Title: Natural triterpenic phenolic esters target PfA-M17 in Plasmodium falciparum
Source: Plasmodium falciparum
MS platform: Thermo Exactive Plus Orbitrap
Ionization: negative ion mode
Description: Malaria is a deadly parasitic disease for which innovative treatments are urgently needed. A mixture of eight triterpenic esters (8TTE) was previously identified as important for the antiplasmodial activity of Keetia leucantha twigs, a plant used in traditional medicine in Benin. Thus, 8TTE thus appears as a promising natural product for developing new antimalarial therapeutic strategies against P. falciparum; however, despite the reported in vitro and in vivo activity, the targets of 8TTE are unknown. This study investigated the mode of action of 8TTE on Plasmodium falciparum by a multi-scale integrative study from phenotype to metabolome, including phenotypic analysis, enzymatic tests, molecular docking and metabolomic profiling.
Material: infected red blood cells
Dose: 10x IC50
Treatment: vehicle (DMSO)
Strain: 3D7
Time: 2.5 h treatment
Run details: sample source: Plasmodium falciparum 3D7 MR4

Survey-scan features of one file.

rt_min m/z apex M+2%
7.91 87.045 4.6e6 -
7.92 141.016 1.5e6 -
7.93 197.807 2.7e6 47
7.93 195.810 2.1e6 -
7.94 141.016 4.2e6 -
7.94 144.030 3.8e6 -
7.94 126.019 2.3e6 -
7.94 132.946 1.9e6 -
7.94 204.091 9.8e5 -
7.94 194.946 9.5e5 -
7.95 155.001 1.1e6 4
7.96 164.011 4.7e6 37
7.97 126.019 3.6e6 7
7.97 226.011 5.1e5 -
7.97 180.006 4.6e5 -
7.97 185.993 4.6e5 -
7.98 128.037 5.1e5 110
7.99 128.032 4.5e5 -
8.01 184.001 4.8e6 1
8.01 229.011 2.9e6 2
8.01 110.985 2.8e6 -
8.01 134.894 1.3e6 -
8.01 156.990 4.8e5 -
8.02 289.032 1.2e6 -
8.04 211.001 1.4e6 -
8.05 246.977 1.0e6 33
8.05 370.009 7.4e5 -
8.05 290.043 4.4e5 -
8.06 334.032 2.8e6 2
8.08 287.051 1.5e6 -
8.09 146.961 2.3e6 -
8.09 222.977 1.5e6 -
8.09 208.961 8.8e5 -
8.09 148.958 8.4e5 -
8.09 170.940 4.8e5 -
8.10 168.943 1.4e6 -
8.10 192.988 8.8e5 -
8.10 154.992 7.1e5 -
8.13 218.089 1.9e6 -
8.13 321.230 6.6e5 -
8.13 250.157 4.3e5 34
8.16 216.092 2.8e6 -
8.17 103.040 2.3e6 -
8.17 94.925 9.2e5 -
8.17 267.065 5.3e5 -
8.23 249.054 1.8e6 6
8.23 284.154 7.4e5 69
8.23 174.956 4.7e5 -
8.23 252.173 4.7e5 37
8.24 171.006 1.0e6 -
8.24 265.168 6.6e5 -
8.24 197.039 6.3e5 -
8.30 259.021 2.8e6 2
8.30 103.040 2.6e6 -
8.30 92.928 1.5e6 -
8.30 94.925 1.0e6 -
8.33 283.069 1.1e6 32
8.34 322.044 6.8e5 -
8.35 218.089 1.8e6 -
8.38 89.024 3.9e6 -
8.41 239.059 1.3e6 34
8.42 103.040 2.7e6 -
8.44 116.893 2.0e6 -
8.44 114.895 1.5e6 -
8.44 118.890 5.6e5 -
8.45 217.082 2.3e6 -
8.45 184.001 1.3e6 -
8.45 253.059 1.0e6 33
8.46 103.040 3.0e6 -
8.51 103.040 3.6e6 -
8.51 635.140 6.3e5 10
8.53 613.158 3.1e6 6
8.53 404.052 1.2e6 4
8.53 307.074 1.0e6 -
8.53 342.052 5.6e5 32
8.56 328.057 3.8e6 4
8.56 364.034 8.8e5 -
8.56 306.083 5.2e5 -
8.57 89.024 3.5e6 -
8.58 128.035 5.1e5 -
8.59 160.061 1.5e6 -
8.63 103.040 3.9e6 -
8.66 195.042 1.8e6 -
8.66 178.972 1.3e6 -
8.66 92.928 1.2e6 -
8.66 118.969 7.4e5 -
8.66 146.982 5.5e5 -
8.66 229.011 5.5e5 -
8.67 116.972 2.1e6 -
8.67 213.071 7.5e5 -
8.68 103.040 4.1e6 -
8.70 211.074 2.2e6 -
8.70 194.095 1.9e6 35
8.73 154.928 1.3e6 -
8.73 156.925 4.6e5 -
8.74 103.040 4.3e6 -
8.75 322.043 1.5e6 -
8.75 160.998 1.1e6 -
8.81 103.040 4.5e6 -
8.84 259.021 1.1e6 -
8.85 89.024 2.7e6 -
8.86 171.027 9.3e5 -
8.88 219.087 1.5e6 -
8.92 195.042 1.5e6 -
8.92 127.001 1.3e6 -
8.93 103.040 4.5e6 -
8.94 103.040 4.8e6 -
8.95 168.990 3.6e6 -
8.97 130.050 4.0e6 -
8.97 198.051 7.8e5 -
8.98 103.040 4.6e6 -
8.98 88.040 6.5e5 -
9.00 130.050 4.2e6 -
9.02 273.037 4.3e5 -
9.03 87.008 1.1e6 -
9.03 119.947 6.1e5 -
9.06 146.965 2.8e6 -
9.07 143.991 2.3e6 -
9.09 188.017 1.2e6 -
9.09 119.947 1.1e6 -
9.09 181.947 5.5e5 -
9.10 143.991 2.9e6 1
9.10 97.965 1.2e6 -
9.10 159.965 4.3e5 -
9.11 124.984 2.4e6 -
9.11 99.962 4.3e5 -
9.15 155.009 4.5e6 -
9.15 103.040 3.2e6 -
9.15 171.986 5.3e5 -
9.15 87.008 1.6e6 -
9.17 111.020 7.8e5 -
9.21 87.008 2.6e6 -
9.24 155.001 9.0e5 -
9.24 250.993 6.0e5 -
9.25 168.990 4.2e6 -
9.25 223.019 3.2e6 -
9.25 89.024 1.9e6 -
9.25 178.972 1.8e6 -
9.25 156.990 1.3e6 -
9.25 159.066 8.4e5 -
9.25 154.928 7.9e5 -
9.25 174.956 5.3e5 -
9.26 87.008 3.6e6 -
9.26 219.087 2.0e6 -
9.26 217.002 1.8e6 -
9.26 181.009 1.0e6 7
9.27 201.025 9.7e5 -
9.29 87.008 3.7e6 -
9.32 158.118 3.0e6 -
9.34 249.054 3.3e6 9
9.35 308.124 1.8e6 -
9.35 110.975 6.0e5 -
9.35 116.928 5.5e5 -
9.35 113.022 4.5e5 -
9.36 185.042 2.6e6 -
9.36 200.165 2.3e6 -
9.36 169.048 9.8e5 -
9.36 99.006 8.8e5 -
9.36 155.032 6.6e5 -
9.36 121.031 5.3e5 -
9.37 158.118 3.3e6 -
9.41 197.006 4.7e5 -
9.42 115.040 7.9e5 -
9.43 218.139 3.9e6 -
9.47 144.967 8.3e5 38
9.47 251.014 5.0e5 -
9.48 213.037 7.9e5 -
9.49 214.181 4.4e6 -
9.49 197.006 1.9e6 -
9.49 206.967 5.5e5 -
9.59 540.052 2.2e6 4
9.60 993.653 2.1e6 -
9.60 601.077 6.5e5 -
9.63 214.181 4.3e6 -
9.67 215.184 1.3e6 -
9.73 364.118 6.4e5 5
9.74 194.095 6.1e5 -
9.76 200.165 3.0e6 -
9.89 218.139 2.9e6 -
9.89 320.091 1.5e6 4
9.90 158.118 3.4e6 -
9.94 200.165 3.3e6 -
9.94 276.198 2.6e6 -
9.94 217.002 2.0e6 -
9.94 173.002 1.1e6 -
9.97 178.972 1.1e6 -
9.97 211.074 4.7e5 -
9.98 217.002 2.1e6 -
10.02 223.019 2.8e6 -
10.02 155.001 5.1e5 -
10.09 200.165 3.4e6 -
10.15 297.065 4.8e5 -
10.17 200.165 3.8e6 -
10.17 305.022 4.4e5 -
10.17 272.139 4.3e5 -
10.18 377.113 5.5e5 -
10.18 299.005 4.5e5 -
10.28 313.080 1.4e6 -
10.28 201.168 4.7e5 -
10.29 148.007 5.7e5 -
10.31 245.113 1.2e6 -
10.33 217.002 2.3e6 -
10.33 213.017 1.5e6 -
10.34 205.028 1.4e6 10
10.40 155.032 6.2e5 -
10.44 217.002 2.3e6 -
10.44 310.168 1.0e6 -
10.44 282.168 6.0e5 -
10.45 223.019 2.8e6 -
10.45 185.043 2.1e6 -
10.45 115.040 4.4e5 -
10.51 276.198 4.8e6 -
10.51 373.306 6.2e5 -
10.56 245.113 3.0e6 -
10.56 243.027 6.2e5 -
10.57 405.031 1.6e6 -
10.57 647.063 8.9e5 5
10.57 421.005 7.4e5 -
10.58 245.113 3.3e6 -
10.58 345.010 5.8e5 -
10.58 669.045 4.5e5 -
10.59 267.096 5.8e5 -
10.62 217.002 2.1e6 -
10.62 429.369 7.5e5 -
10.62 451.351 5.4e5 -
10.63 277.201 6.8e5 -
10.63 312.157 5.8e5 -
10.64 298.163 6.1e5 -
10.68 217.002 2.1e6 -
10.73 185.043 2.2e6 -
10.73 275.201 1.2e6 -
10.73 242.175 8.4e5 -
10.73 263.070 7.4e5 4
10.73 378.186 5.6e5 -
10.74 217.002 2.2e6 -
10.74 274.202 1.0e6 -
10.77 233.102 1.6e6 -
10.77 177.076 1.3e6 -
10.80 223.019 2.9e6 2
10.80 123.021 4.7e5 -
10.81 390.285 8.0e5 -
10.87 485.134 1.2e6 4
10.88 260.113 4.7e5 -
10.91 262.165 5.5e5 -
10.96 695.085 2.2e6 5
10.96 369.021 1.8e6 -
10.96 445.016 7.6e5 -
10.96 717.067 6.9e5 6
10.96 710.096 6.3e5 -
10.96 348.036 4.8e5 -
10.97 259.129 1.1e6 -
10.98 184.061 1.1e6 -
11.00 141.092 5.6e5 -
11.02 259.129 1.2e6 -
11.06 185.043 2.0e6 -
11.06 337.044 1.2e6 -
11.07 181.009 8.9e5 -
11.09 200.165 2.8e6 -
11.09 129.055 1.2e6 -
11.09 219.086 1.1e6 -
11.10 127.001 5.8e5 -
11.11 173.129 7.5e5 -
11.11 350.102 7.1e5 -
11.12 177.076 3.8e6 -
11.17 219.086 1.2e6 -
11.17 310.168 5.1e5 -
11.18 296.183 3.8e6 -
11.18 128.951 7.2e5 -
11.19 229.011 5.4e5 -
11.19 254.176 4.9e5 -
11.20 177.076 4.4e6 -
11.20 172.900 3.5e6 -
11.20 401.182 4.3e5 -
11.21 171.066 4.7e5 -
11.22 339.039 4.4e6 5
11.22 516.217 4.6e5 -
11.22 415.034 4.6e5 -
11.22 213.038 4.5e5 -
11.23 158.025 4.7e6 -
11.23 174.898 4.5e6 -
11.23 199.001 1.9e6 -
11.23 294.254 1.7e6 -
11.23 237.091 1.2e6 -
11.23 635.121 9.8e5 10
11.23 166.975 5.3e5 -
11.23 295.093 4.3e5 -
11.25 226.144 2.3e6 -
11.26 116.928 2.3e6 -
11.26 270.170 7.6e5 -
11.26 136.076 7.0e5 -
11.26 341.316 5.2e5 -
11.26 282.207 4.6e5 -
11.27 289.213 1.6e6 -
11.27 130.944 1.5e6 -
11.27 330.227 6.0e5 20
11.28 285.218 2.1e6 -
11.28 344.243 1.1e6 93
11.28 540.205 9.8e5 -
11.28 302.196 4.9e5 18
11.28 299.269 4.5e5 -
11.28 248.032 4.5e6 -
11.28 240.160 1.4e6 -
11.28 359.291 1.2e6 -
11.28 212.129 1.2e6 -
11.28 290.197 8.9e5 -
11.28 117.055 8.7e5 -
11.28 210.149 7.5e5 -
11.28 331.223 6.5e5 -
11.28 206.118 6.2e5 -
11.28 343.040 6.1e5 -
11.28 303.192 6.1e5 -
11.28 330.101 6.1e5 -
11.28 285.254 6.1e5 -
11.28 230.022 6.0e5 -
11.28 359.254 5.5e5 -
11.28 327.228 5.0e5 -
11.28 276.217 4.8e5 -
11.28 265.168 4.6e5 -
11.29 321.194 3.6e6 30
11.29 500.406 6.1e5 -
11.29 505.165 5.4e5 -
11.29 335.246 4.9e5 35
11.29 243.171 4.3e5 -
11.32 423.151 5.1e5 -
11.33 202.026 4.7e5 -
11.34 201.025 3.6e6 15
11.34 156.990 8.9e5 -
11.34 283.028 8.6e5 15
11.35 299.005 1.4e6 -
11.35 277.201 6.5e5 -
11.35 202.987 4.4e5 -
11.39 390.285 1.0e6 -
11.40 276.198 4.8e6 -
11.40 296.183 3.0e6 -
11.40 275.201 1.1e6 -
11.40 372.169 7.9e5 -
11.40 218.006 6.1e5 -
11.40 310.168 5.5e5 15
11.40 234.975 4.4e5 -
11.41 195.033 2.4e6 5
11.41 388.270 1.7e6 2
11.41 387.286 6.2e5 -
11.42 373.306 1.0e6 -
11.42 499.447 4.7e5 -
11.43 344.280 1.5e6 -
11.43 242.175 8.1e5 -
11.44 173.081 4.8e6 -
11.44 209.058 2.1e6 -
11.44 320.235 4.8e5 34
11.53 257.027 4.5e6 1
11.53 243.011 7.5e5 -
11.53 214.987 6.3e5 -
11.54 221.004 7.7e5 -
11.54 243.048 5.5e5 -
11.55 118.022 4.2e6 -
11.56 227.053 6.7e5 -
11.57 185.006 6.5e5 -
11.57 394.656 6.2e5 -
11.59 209.058 2.6e6 -
11.59 172.097 2.1e6 -
11.61 116.928 5.4e5 -
11.62 332.145 8.4e5 9
11.63 209.058 3.0e6 -
11.65 218.103 1.2e6 -
11.66 172.097 2.6e6 -
11.67 209.058 3.2e6 -
11.68 215.184 2.8e6 -
11.68 197.079 1.8e6 -
11.69 296.183 2.3e6 -
11.69 388.269 1.8e6 -
11.69 117.055 5.8e5 -
11.72 218.103 3.1e6 -
11.72 122.024 2.3e6 -
11.75 245.033 2.4e6 -
11.75 219.086 2.2e6 -
11.75 390.285 7.0e5 -
11.75 155.032 6.4e5 -
11.75 324.215 5.7e5 -
11.76 229.056 7.9e5 16
11.81 330.166 4.4e5 -
11.82 372.140 3.8e6 -
11.82 359.156 2.0e6 -
11.82 394.122 4.3e5 -
11.87 209.058 3.8e6 33
11.87 262.129 1.3e6 -
11.87 277.128 9.3e5 -
11.87 279.098 4.9e5 -
11.87 257.087 4.8e5 -
11.94 177.076 4.4e6 -
11.96 251.050 2.2e6 -
11.96 279.082 1.8e6 -
11.96 273.065 1.1e6 -
11.96 290.160 8.6e5 -
11.96 213.074 6.4e5 -
11.96 307.113 4.3e5 -
11.99 174.085 1.2e6 -
12.04 260.149 2.6e6 -
12.05 488.235 2.9e6 3
12.05 359.156 9.6e5 -
12.07 246.170 4.4e6 -
